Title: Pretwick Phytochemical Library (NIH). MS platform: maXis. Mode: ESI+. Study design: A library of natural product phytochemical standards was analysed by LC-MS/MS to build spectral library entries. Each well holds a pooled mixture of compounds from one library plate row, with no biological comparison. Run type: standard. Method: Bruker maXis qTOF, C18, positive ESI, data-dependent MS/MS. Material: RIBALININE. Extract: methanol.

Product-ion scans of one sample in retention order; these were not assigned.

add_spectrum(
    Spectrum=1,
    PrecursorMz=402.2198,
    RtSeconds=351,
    x=np.array([135.0022, 142.1879, 191.1160, 197.9754, 201.0085, 203.0453, 220.7668, 250.9033, 257.8294, 281.2424, 283.2628, 284.2617, 285.2586, 296.2846, 306.7802, 310.3112, 359.2433, 360.0964, 363.0294, 400.0439]),
    RelativeIntensity=np.array([70, 82, 70, 47, 72, 60, 60, 105, 60, 74, 1000, 349, 74, 80, 57, 43, 53, 107, 25, 27])
)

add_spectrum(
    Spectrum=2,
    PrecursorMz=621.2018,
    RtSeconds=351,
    x=np.array([161.1350, 212.0626, 246.8279, 343.8916, 348.1863, 394.8620, 424.8346, 477.2819, 486.7376, 504.7729, 509.2005, 531.4495, 535.6330, 537.3940, 538.0909, 545.0152, 552.0912, 575.1435, 578.7289, 619.3779]),
    RelativeIntensity=np.array([574, 1000, 574, 191, 404, 787, 447, 553, 723, 893, 702, 489, 106, 574, 681, 106, 660, 596, 936, 766])
)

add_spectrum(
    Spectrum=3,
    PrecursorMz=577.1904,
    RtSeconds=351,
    x=np.array([139.1100, 149.0224, 150.8501, 164.9188, 177.1107, 217.0770, 268.8651, 282.0674, 289.2085, 294.8783, 308.2077, 313.2174, 321.1573, 323.1649, 328.8896, 348.1938, 349.1638, 372.1659, 387.1744, 395.4317, 396.1919, 412.2014, 415.8637, 423.1462, 467.2132, 532.8590, 571.3029]),
    RelativeIntensity=np.array([885, 606, 82, 869, 639, 639, 590, 1000, 688, 180, 656, 525, 492, 672, 541, 492, 508, 525, 492, 836, 525, 459, 82, 721, 525, 573, 246])
)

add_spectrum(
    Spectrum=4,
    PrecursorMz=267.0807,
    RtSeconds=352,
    x=np.array([98.9824, 100.0469, 100.9867, 128.0547, 161.8685, 163.1142, 166.9442, 203.1389, 206.0798, 207.0695, 207.1640, 221.8560, 224.0972, 224.1270]),
    RelativeIntensity=np.array([1000, 315, 369, 308, 346, 215, 362, 338, 408, 123, 431, 277, 354, 254])
)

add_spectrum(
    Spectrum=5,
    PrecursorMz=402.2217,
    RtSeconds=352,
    x=np.array([98.1291, 111.0248, 128.9481, 144.0855, 147.0511, 150.8672, 156.9458, 181.0417, 181.0899, 185.0755, 254.1354, 276.0197, 283.0977, 283.2634, 284.1569, 284.2630, 300.0648, 332.8718, 361.2717, 361.3360, 375.7397]),
    RelativeIntensity=np.array([264, 244, 127, 193, 183, 208, 249, 208, 41, 162, 173, 223, 183, 1000, 56, 391, 173, 25, 193, 66, 25])
)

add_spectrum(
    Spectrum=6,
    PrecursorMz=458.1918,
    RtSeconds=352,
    x=np.array([132.0629, 144.0378, 159.1201, 174.0882, 174.2195, 229.9446, 230.1407, 230.9477, 235.9469, 266.1176, 271.0264, 277.0192, 286.1979, 287.2316, 342.2660, 342.3283, 343.2753, 350.0306, 374.1443, 387.1677, 400.4100, 423.1705, 439.2343, 456.3072]),
    RelativeIntensity=np.array([276, 204, 270, 388, 86, 118, 1000, 33, 230, 237, 197, 408, 316, 237, 605, 99, 211, 224, 217, 197, 197, 211, 237, 132])
)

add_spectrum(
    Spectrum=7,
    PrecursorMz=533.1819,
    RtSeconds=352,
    x=np.array([135.0045, 220.9116, 230.9114, 255.0723, 255.2249, 256.0841, 270.9379, 278.9472, 293.8537, 300.9101, 304.8831, 305.9127, 328.3194, 335.1378, 339.7041, 343.8693, 365.4411, 371.1705, 515.3129, 521.2122]),
    RelativeIntensity=np.array([667, 644, 756, 467, 511, 333, 600, 667, 600, 556, 1000, 845, 978, 867, 489, 534, 556, 911, 800, 111])
)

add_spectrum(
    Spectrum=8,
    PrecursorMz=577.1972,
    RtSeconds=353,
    x=np.array([163.8699, 174.0855, 200.8645, 222.9128, 247.1374, 254.1069, 289.8856, 302.9086, 308.9067, 311.0372, 314.1937, 321.1642, 368.9040, 371.1511, 386.9954, 390.3664, 405.0191, 409.1834, 460.7821, 470.7813, 524.1880, 533.9435, 541.1512, 573.5119]),
    RelativeIntensity=np.array([70, 70, 169, 662, 662, 493, 535, 690, 296, 324, 310, 380, 563, 479, 577, 746, 493, 1000, 662, 732, 437, 901, 437, 352])
)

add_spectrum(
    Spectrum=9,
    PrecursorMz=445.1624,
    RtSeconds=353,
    x=np.array([109.0976, 115.9692, 128.9526, 236.9999, 275.2202, 279.2698, 314.8009, 315.1930, 324.3359, 331.0117, 355.7323, 358.1464, 378.2905, 379.1348, 385.1381, 387.1287, 389.2580, 397.1591, 432.4452, 435.1812, 438.1757]),
    RelativeIntensity=np.array([754, 443, 607, 705, 557, 164, 115, 721, 246, 639, 426, 492, 771, 689, 475, 574, 262, 1000, 853, 836, 508])
)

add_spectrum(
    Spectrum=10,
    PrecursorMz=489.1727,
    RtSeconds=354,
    x=np.array([127.0252, 148.1126, 173.9150, 174.9559, 206.1597, 207.8406, 209.8165, 264.1958, 269.9855, 282.1041, 312.9744, 357.0699, 365.1370, 383.1486, 385.1537, 401.9410, 417.1532, 421.1342, 423.1133, 428.3080, 437.1930, 444.9089, 446.1776, 455.8695, 475.2838, 487.2909]),
    RelativeIntensity=np.array([500, 292, 52, 490, 510, 354, 52, 385, 375, 281, 292, 573, 1000, 365, 323, 250, 229, 417, 531, 458, 250, 333, 354, 323, 167, 271])
)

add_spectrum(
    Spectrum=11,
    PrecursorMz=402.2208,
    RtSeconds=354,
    x=np.array([114.0971, 123.1168, 205.8227, 226.1697, 283.2607, 283.7043, 283.8618, 284.2711, 285.2820, 297.2892, 304.8902, 341.2467, 345.9541, 354.8507]),
    RelativeIntensity=np.array([266, 226, 312, 146, 1000, 70, 65, 422, 276, 141, 65, 191, 151, 65])
)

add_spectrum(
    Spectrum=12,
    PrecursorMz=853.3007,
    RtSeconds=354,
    x=np.array([123.9485, 158.9620, 393.1237, 410.1706, 420.8769, 472.8484, 511.3404, 537.1633, 537.2324, 541.8925, 574.8332, 601.6902, 606.9547, 618.7006, 629.7296, 651.5726, 675.9788, 691.2778, 707.6663, 707.8649, 717.2046, 719.2101, 734.7345, 740.7999, 745.9823, 776.7065, 807.9773, 808.0169, 809.0073, 819.3145, 833.6647, 851.7543]),
    RelativeIntensity=np.array([422, 800, 1000, 667, 778, 622, 844, 600, 600, 711, 822, 356, 756, 578, 889, 711, 600, 600, 111, 756, 489, 689, 489, 511, 733, 844, 756, 844, 400, 533, 533, 267])
)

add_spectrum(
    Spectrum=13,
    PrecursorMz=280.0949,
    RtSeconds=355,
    x=np.array([95.0873, 97.0458, 101.0588, 105.0408, 108.0821, 109.0609, 109.1039, 110.0581, 110.0999, 111.0857, 111.1004, 115.9714, 119.0870, 122.0943, 123.1058, 133.0599, 135.0416, 150.0902, 152.1093, 165.0978, 168.0622, 176.8857, 194.0780, 194.9042, 195.0348, 195.0925, 195.9782, 196.0897, 197.1027, 206.1084, 209.1080, 224.1274, 225.1312, 228.0955, 263.0876, 278.1768]),
    RelativeIntensity=np.array([235, 358, 321, 271, 358, 512, 247, 198, 235, 265, 191, 191, 376, 204, 198, 185, 284, 383, 253, 333, 247, 358, 210, 259, 247, 457, 321, 216, 290, 284, 111, 1000, 414, 296, 191, 259])
)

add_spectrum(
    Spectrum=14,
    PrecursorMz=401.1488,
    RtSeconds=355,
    x=np.array([103.0533, 133.9867, 134.0697, 157.0607, 171.8425, 212.2163, 219.2023, 247.8892, 252.0238, 254.7198, 255.1425, 267.0537, 271.1674, 282.8770, 283.2570, 283.3492, 290.2147, 295.9525, 297.3031, 309.8557, 311.1955, 379.1346, 396.1367, 399.3080]),
    RelativeIntensity=np.array([228, 215, 89, 234, 32, 291, 234, 342, 196, 310, 247, 234, 285, 247, 1000, 234, 32, 165, 247, 184, 354, 234, 76, 228])
)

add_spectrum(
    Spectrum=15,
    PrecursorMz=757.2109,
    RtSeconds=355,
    x=np.array([259.9174, 259.9398, 329.8470, 333.1518, 343.1208, 345.2773, 357.1529, 357.8077, 358.9229, 371.1555, 376.8907, 382.9074, 407.1974, 408.1901, 409.1557, 415.0951, 419.1844, 423.1505, 431.1510, 442.1093, 445.1275, 464.3784, 503.9909, 504.1696, 524.2752, 600.8414, 611.1400, 624.0939, 645.6772, 670.4330, 690.7498, 694.1488, 711.1044, 747.5110, 749.3242, 753.4541]),
    RelativeIntensity=np.array([661, 623, 434, 321, 321, 509, 453, 698, 849, 434, 868, 736, 623, 566, 773, 830, 793, 868, 491, 811, 773, 358, 547, 453, 472, 736, 736, 566, 1000, 698, 773, 717, 641, 415, 736, 641])
)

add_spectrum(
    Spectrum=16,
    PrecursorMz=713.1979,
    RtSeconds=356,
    x=np.array([133.0828, 149.9642, 171.1023, 188.0633, 215.0847, 233.1946, 256.8972, 258.8243, 287.1544, 288.9218, 296.9086, 301.2109, 311.1112, 331.1350, 331.1863, 369.1452, 371.1690, 378.8600, 404.1829, 418.8829, 453.1627, 461.0475, 463.2553, 490.7682, 501.1621, 507.2714, 515.1824, 558.6580, 587.0420, 639.8240, 641.3586, 643.7366, 662.4794, 679.0460, 683.9352, 702.1369]),
    RelativeIntensity=np.array([537, 778, 611, 722, 648, 704, 574, 704, 833, 815, 981, 593, 518, 759, 685, 574, 648, 537, 629, 648, 481, 815, 815, 556, 463, 629, 518, 851, 518, 518, 759, 722, 574, 667, 1000, 704])
)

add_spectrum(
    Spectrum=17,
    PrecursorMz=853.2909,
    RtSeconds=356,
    x=np.array([158.9772, 232.9394, 248.1995, 262.9972, 276.9036, 300.9208, 314.1552, 338.0887, 345.7878, 371.1632, 379.9067, 387.1995, 404.1829, 407.2055, 425.1302, 439.1347, 511.8855, 516.8326, 553.7716, 583.8252, 595.2538, 627.9083, 645.7480, 675.6780, 676.2224, 679.1083, 682.6501, 712.9260, 718.3461, 745.4121, 760.8309, 765.9836, 805.5187, 808.0118, 844.0585, 853.2889]),
    RelativeIntensity=np.array([658, 658, 630, 548, 521, 658, 548, 548, 575, 466, 411, 438, 479, 466, 288, 493, 479, 452, 397, 534, 671, 397, 438, 329, 479, 548, 260, 521, 397, 301, 411, 521, 575, 1000, 274, 452])
)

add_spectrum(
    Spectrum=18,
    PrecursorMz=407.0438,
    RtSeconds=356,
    x=np.array([105.0776, 131.0040, 157.0384, 168.0855, 170.0704, 175.8444, 180.9161, 208.0647, 227.1693, 252.0208, 283.2555, 285.2050, 323.2260, 333.1659, 349.1715, 363.3824, 369.1473, 373.9293, 400.3907]),
    RelativeIntensity=np.array([615, 577, 923, 211, 442, 1000, 481, 846, 96, 903, 788, 750, 884, 654, 557, 192, 769, 654, 404])
)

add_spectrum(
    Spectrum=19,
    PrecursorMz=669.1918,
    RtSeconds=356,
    x=np.array([143.0865, 188.0607, 199.0827, 200.1067, 227.1107, 228.1287, 234.7992, 249.0658, 257.1398, 295.9047, 303.1450, 311.2869, 331.1714, 331.8889, 340.8354, 357.1456, 379.0190, 385.1971, 392.2012, 404.1910, 406.8884, 407.1786, 414.2199, 450.3752, 463.2467, 466.8136, 479.7473, 535.2927, 570.4189, 576.6820, 597.6553, 598.3221, 629.0512, 633.7673, 653.7844, 666.4146]),
    RelativeIntensity=np.array([698, 604, 868, 641, 774, 1000, 717, 717, 943, 831, 831, 943, 755, 680, 831, 698, 831, 755, 661, 698, 755, 831, 698, 717, 680, 849, 849, 680, 792, 849, 623, 698, 831, 849, 623, 774])
)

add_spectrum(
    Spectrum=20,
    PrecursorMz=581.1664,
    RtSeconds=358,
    x=np.array([132.9910, 156.9335, 173.9570, 183.0989, 213.9740, 230.1169, 235.0247, 243.1117, 258.9844, 260.1227, 278.9075, 287.7212, 296.8776, 303.1448, 310.1826, 331.1820, 332.9337, 338.9711, 358.1503, 363.1697, 372.1690, 404.9634, 408.1899, 429.1241, 439.9650, 447.1621, 449.2141, 484.1899, 509.2949, 513.6926, 527.1454, 540.4482, 547.6111, 575.7643, 578.6141, 579.2702]),
    RelativeIntensity=np.array([438, 438, 427, 472, 483, 382, 315, 427, 450, 494, 416, 461, 382, 371, 360, 1000, 292, 326, 315, 315, 382, 315, 315, 461, 348, 438, 303, 360, 281, 337, 371, 360, 393, 427, 303, 348])
)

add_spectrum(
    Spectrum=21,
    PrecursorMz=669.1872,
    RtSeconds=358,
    x=np.array([119.0956, 140.1448, 171.1361, 200.0981, 201.0085, 243.1272, 243.9375, 266.0366, 283.2587, 307.2232, 311.2956, 313.2140, 316.8844, 332.1571, 332.8938, 338.9674, 357.1437, 360.2362, 361.0224, 379.9149, 391.1847, 405.8370, 440.1570, 456.1460, 460.1889, 502.9993, 503.4146, 518.1047, 528.7277, 549.4756, 557.3226, 575.7452, 597.3144, 633.8170, 666.5991, 667.5604]),
    RelativeIntensity=np.array([936, 745, 745, 426, 681, 638, 936, 851, 1000, 426, 830, 957, 893, 766, 702, 809, 809, 553, 872, 788, 553, 426, 638, 426, 532, 489, 660, 660, 681, 617, 617, 915, 702, 489, 574, 617])
)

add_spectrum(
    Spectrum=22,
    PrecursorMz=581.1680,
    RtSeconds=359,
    x=np.array([109.0623, 121.1614, 155.0542, 155.0715, 156.0719, 184.1019, 186.0814, 189.0498, 200.1026, 202.0765, 215.0875, 216.0898, 218.1015, 221.0211, 232.0925, 243.1227, 259.1206, 273.1209, 287.1548, 331.1634, 347.1360, 354.0488, 358.1689, 359.2018, 362.1879, 403.0350, 408.1978, 416.8199, 423.1338, 456.1713, 469.2439, 499.8260, 509.3126, 516.0905, 523.1362, 574.6232]),
    RelativeIntensity=np.array([398, 446, 578, 482, 627, 518, 566, 446, 458, 542, 1000, 904, 554, 530, 434, 482, 422, 410, 627, 639, 542, 530, 578, 494, 458, 506, 470, 410, 410, 410, 542, 422, 458, 422, 446, 446])
)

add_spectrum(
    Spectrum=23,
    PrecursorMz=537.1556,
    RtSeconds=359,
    x=np.array([127.0387, 144.9781, 155.0616, 156.0719, 158.9620, 171.0607, 181.0739, 214.1253, 215.0845, 216.0489, 227.1195, 244.8837, 249.2131, 271.1575, 277.0822, 287.1508, 304.1400, 308.8648, 322.7857, 331.1855, 332.1787, 349.8632, 351.1562, 357.1457, 371.1756, 385.1966, 387.1483, 421.9473, 423.9776, 425.2100, 426.9375, 449.2054, 463.1179, 467.2388, 524.7488, 534.3163]),
    RelativeIntensity=np.array([698, 472, 830, 698, 623, 868, 491, 755, 849, 736, 641, 491, 1000, 547, 472, 868, 755, 679, 566, 830, 679, 679, 736, 679, 849, 604, 547, 547, 623, 604, 868, 585, 755, 604, 528, 962])
)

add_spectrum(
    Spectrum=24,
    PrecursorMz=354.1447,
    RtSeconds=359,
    x=np.array([96.0308, 149.1438, 154.1213, 159.0147, 165.0885, 179.1374, 182.1175, 183.1204, 200.1234, 204.0959, 225.1292, 297.1553]),
    RelativeIntensity=np.array([356, 442, 298, 260, 529, 385, 596, 365, 1000, 250, 356, 173])
)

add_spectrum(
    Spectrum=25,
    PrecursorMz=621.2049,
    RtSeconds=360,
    x=np.array([97.0967, 159.0047, 282.0740, 320.1415, 365.1407, 371.1706, 374.1482, 379.2046, 382.1753, 430.2998, 478.1039, 503.2625, 577.3315, 578.1208, 579.0735, 605.7148, 618.4332, 619.3938, 619.5919]),
    RelativeIntensity=np.array([620, 560, 500, 800, 320, 620, 800, 600, 300, 700, 200, 1000, 840, 920, 320, 540, 620, 780, 300])
)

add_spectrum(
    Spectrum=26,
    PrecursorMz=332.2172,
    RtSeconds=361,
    x=np.array([119.0827, 119.1305, 174.1435, 199.0692, 211.0669, 240.2702, 243.0808, 279.1703, 313.2846]),
    RelativeIntensity=np.array([304, 304, 365, 435, 356, 1000, 261, 261, 252])
)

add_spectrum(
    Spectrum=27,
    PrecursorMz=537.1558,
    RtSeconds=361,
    x=np.array([127.0478, 158.9647, 172.0670, 174.1435, 202.0286, 213.1103, 215.0877, 217.0976, 247.7263, 258.8949, 258.9973, 260.0747, 272.1255, 286.9352, 303.1484, 351.6975, 363.9441, 371.1671, 389.1799, 420.2447, 426.2103, 477.3344, 479.2845, 481.0949, 488.3288, 491.6683, 492.2819, 493.7579, 498.2481, 530.6289, 531.4774, 533.3649, 534.3950]),
    RelativeIntensity=np.array([683, 715, 683, 238, 937, 318, 810, 619, 270, 572, 524, 492, 492, 524, 270, 286, 397, 635, 826, 461, 318, 318, 413, 429, 508, 587, 572, 1000, 333, 333, 206, 270, 635])
)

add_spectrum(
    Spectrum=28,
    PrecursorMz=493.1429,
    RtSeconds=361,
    x=np.array([98.0346, 123.0794, 127.0366, 137.0846, 142.0503, 142.0670, 155.0665, 171.0972, 188.0661, 196.0925, 199.0944, 208.9009, 215.0789, 232.0745, 242.2902, 243.1211, 259.1159, 301.0037, 301.9091, 305.0956, 323.0078, 351.1490, 357.1443, 358.1768, 361.2003, 363.1358, 366.1496, 371.8462, 387.1487, 396.6638, 408.1138, 419.1703, 437.1992, 438.2094, 446.1879, 467.1275]),
    RelativeIntensity=np.array([581, 645, 581, 613, 758, 597, 726, 677, 581, 661, 774, 581, 742, 532, 806, 677, 822, 581, 645, 565, 710, 565, 1000, 742, 645, 597, 548, 581, 919, 629, 629, 629, 693, 613, 806, 613])
)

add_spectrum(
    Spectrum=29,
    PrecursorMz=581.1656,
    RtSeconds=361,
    x=np.array([151.0385, 158.9672, 184.0995, 213.1045, 218.0606, 225.0876, 228.1166, 243.1242, 265.2161, 337.1124, 345.1701, 357.1448, 358.1392, 366.1230, 371.1748, 376.1532, 391.2361, 431.1263, 517.0998, 520.1910, 520.6405, 521.1174, 523.1731, 578.3560, 578.5809, 579.5867]),
    RelativeIntensity=np.array([390, 746, 695, 916, 390, 526, 424, 712, 916, 695, 1000, 492, 593, 153, 695, 610, 712, 712, 153, 593, 220, 441, 543, 577, 305, 390])
)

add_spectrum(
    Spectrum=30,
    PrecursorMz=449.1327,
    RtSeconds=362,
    x=np.array([106.0714, 107.0493, 111.0407, 199.0242, 199.0916, 215.0853, 228.8506, 240.1110, 240.9876, 250.1820, 255.0100, 258.9957, 267.1416, 276.1172, 277.0096, 291.0053, 296.0930, 300.9588, 311.1253, 337.1964, 365.1382, 365.1629, 369.1440, 370.1364, 383.1022, 383.1671, 387.1526, 388.1557, 401.1716, 405.1599, 406.1611, 408.2022, 419.1796, 427.2216, 437.1855, 446.1570]),
    RelativeIntensity=np.array([461, 619, 737, 461, 645, 500, 500, 579, 605, 540, 592, 658, 421, 816, 527, 566, 395, 658, 408, 368, 553, 513, 474, 619, 434, 671, 1000, 513, 527, 763, 527, 527, 776, 632, 540, 434])
)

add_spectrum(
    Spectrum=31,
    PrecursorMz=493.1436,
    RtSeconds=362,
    x=np.array([169.0881, 195.0071, 200.1320, 220.2763, 221.0657, 250.0435, 255.9284, 291.0291, 306.0349, 315.0626, 319.1057, 323.1938, 351.1266, 359.1530, 363.0865, 365.1601, 366.1413, 383.1528, 400.1597, 401.1573, 401.8176, 402.1608, 405.1678, 409.8807, 413.2603, 419.1641, 420.1854, 421.1803, 437.1982, 437.2766, 441.1641, 442.1628, 446.1527, 461.5093, 461.5563, 491.3417]),
    RelativeIntensity=np.array([362, 603, 241, 276, 914, 845, 345, 690, 535, 362, 483, 362, 552, 414, 500, 948, 500, 1000, 569, 517, 328, 517, 345, 535, 483, 672, 690, 586, 535, 896, 621, 379, 552, 448, 845, 517])
)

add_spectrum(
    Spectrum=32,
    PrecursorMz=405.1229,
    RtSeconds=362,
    x=np.array([95.0893, 105.0714, 127.0388, 133.0633, 169.1916, 235.1225, 261.0288, 272.1517, 283.2586, 284.2732, 285.0941, 293.1390, 354.1727, 366.1763, 385.1501]),
    RelativeIntensity=np.array([228, 555, 348, 1000, 391, 294, 370, 261, 435, 294, 457, 457, 239, 511, 283])
)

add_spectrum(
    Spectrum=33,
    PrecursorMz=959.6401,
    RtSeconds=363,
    x=np.array([134.9987, 142.9342, 170.0082, 199.9829, 270.9646, 287.8970, 309.1241, 312.2253, 341.1920, 352.8370, 353.1249, 357.1434, 371.1213, 371.1611, 372.1150, 400.1240, 458.1379, 486.7776, 498.0528, 547.1366, 547.1785, 548.0728, 601.0809, 605.0643, 623.1450, 673.3535, 705.3210, 711.2004, 764.1399, 769.9608, 801.0123, 819.9994, 840.8990, 848.0883, 896.0198, 956.6663]),
    RelativeIntensity=np.array([1000, 456, 389, 489, 444, 389, 378, 422, 456, 589, 389, 755, 344, 444, 478, 489, 378, 311, 567, 400, 344, 422, 622, 300, 322, 422, 367, 444, 367, 311, 500, 344, 489, 422, 333, 344])
)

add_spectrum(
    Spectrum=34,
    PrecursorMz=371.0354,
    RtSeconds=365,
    x=np.array([100.1123, 123.1125, 133.0967, 135.0810, 138.0909, 142.1608, 143.1651, 148.0813, 171.0218, 190.1902, 190.8247, 199.0468, 202.1789, 254.2565, 259.9208, 274.8773, 275.7557, 283.2690, 324.3292, 368.4155]),
    RelativeIntensity=np.array([781, 254, 272, 177, 213, 1000, 195, 290, 225, 266, 201, 225, 266, 207, 71, 183, 260, 130, 195, 249])
)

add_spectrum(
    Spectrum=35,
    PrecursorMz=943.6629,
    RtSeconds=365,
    x=np.array([107.9677, 172.1376, 226.1041, 260.9421, 324.0317, 330.2485, 352.0785, 371.1687, 372.1765, 379.0966, 411.1633, 421.2246, 423.8184, 431.1059, 457.1501, 463.1571, 469.1171, 480.1260, 502.8882, 509.2954, 579.2372, 613.5241, 619.7216, 627.0712, 682.0164, 717.7004, 720.1187, 721.3423, 775.0334, 846.7268, 852.9873, 860.3855, 896.3297, 907.2432, 912.7909, 940.3311]),
    RelativeIntensity=np.array([410, 410, 427, 197, 282, 308, 248, 1000, 350, 214, 239, 214, 239, 162, 179, 282, 205, 333, 273, 197, 299, 222, 154, 291, 291, 256, 265, 137, 222, 94, 316, 222, 120, 265, 188, 188])
)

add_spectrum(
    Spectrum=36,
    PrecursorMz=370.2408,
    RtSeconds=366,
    x=np.array([100.1139, 101.1162, 102.0837, 125.9642, 128.9572, 140.9068, 142.1588, 143.1610, 143.1768, 156.8113, 159.1302, 165.0287, 165.9248, 199.0521, 202.1834, 214.1719, 283.2686, 285.1476, 289.0324, 324.2176, 324.3182, 359.2395, 365.1332]),
    RelativeIntensity=np.array([373, 139, 27, 61, 75, 54, 1000, 145, 92, 32, 78, 58, 29, 119, 247, 65, 54, 94, 75, 90, 46, 56, 46])
)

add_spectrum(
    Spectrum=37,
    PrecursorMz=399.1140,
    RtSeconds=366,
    x=np.array([98.9864, 262.0941, 283.2548, 283.2753, 287.9507, 298.2543, 302.0092, 309.2812, 313.1540, 357.1414]),
    RelativeIntensity=np.array([1000, 461, 428, 583, 505, 176, 341, 352, 374, 286])
)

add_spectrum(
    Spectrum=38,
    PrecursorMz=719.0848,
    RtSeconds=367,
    x=np.array([107.9655, 150.8232, 153.1518, 226.9546, 248.1147, 280.1053, 293.1684, 311.9190, 314.1656, 358.1577, 359.1641, 365.1408, 371.0441, 371.1593, 372.1683, 373.1564, 387.1483, 425.3434, 426.1730, 464.1341, 520.2587, 523.7646, 533.8334, 536.6929, 538.3956, 580.1613, 586.0969, 599.4466, 607.2294, 695.5649]),
    RelativeIntensity=np.array([425, 79, 79, 213, 276, 79, 323, 197, 331, 307, 323, 299, 299, 1000, 441, 291, 268, 39, 276, 346, 354, 252, 346, 488, 354, 276, 236, 181, 441, 228])
)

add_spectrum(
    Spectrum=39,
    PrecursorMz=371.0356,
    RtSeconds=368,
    x=np.array([100.1137, 105.0611, 106.9483, 142.1609, 143.0839, 143.1625, 167.1036, 169.0387, 185.0294, 202.1245, 202.1783, 203.1842, 216.1746, 244.0652, 267.9259, 270.0214, 281.1454, 299.0624, 305.9371, 324.3279, 326.3317, 368.4191, 369.3858]),
    RelativeIntensity=np.array([317, 250, 350, 808, 375, 217, 358, 292, 392, 283, 717, 1000, 433, 267, 258, 242, 167, 283, 283, 900, 267, 242, 267])
)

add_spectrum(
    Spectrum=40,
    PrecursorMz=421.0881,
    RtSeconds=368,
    x=np.array([129.0656, 147.9939, 149.0247, 188.1559, 221.0477, 286.1061, 287.1305, 310.9916, 321.1294, 325.0208, 401.3705, 403.2747, 419.1755]),
    RelativeIntensity=np.array([382, 491, 446, 291, 354, 273, 482, 527, 364, 464, 273, 327, 1000])
)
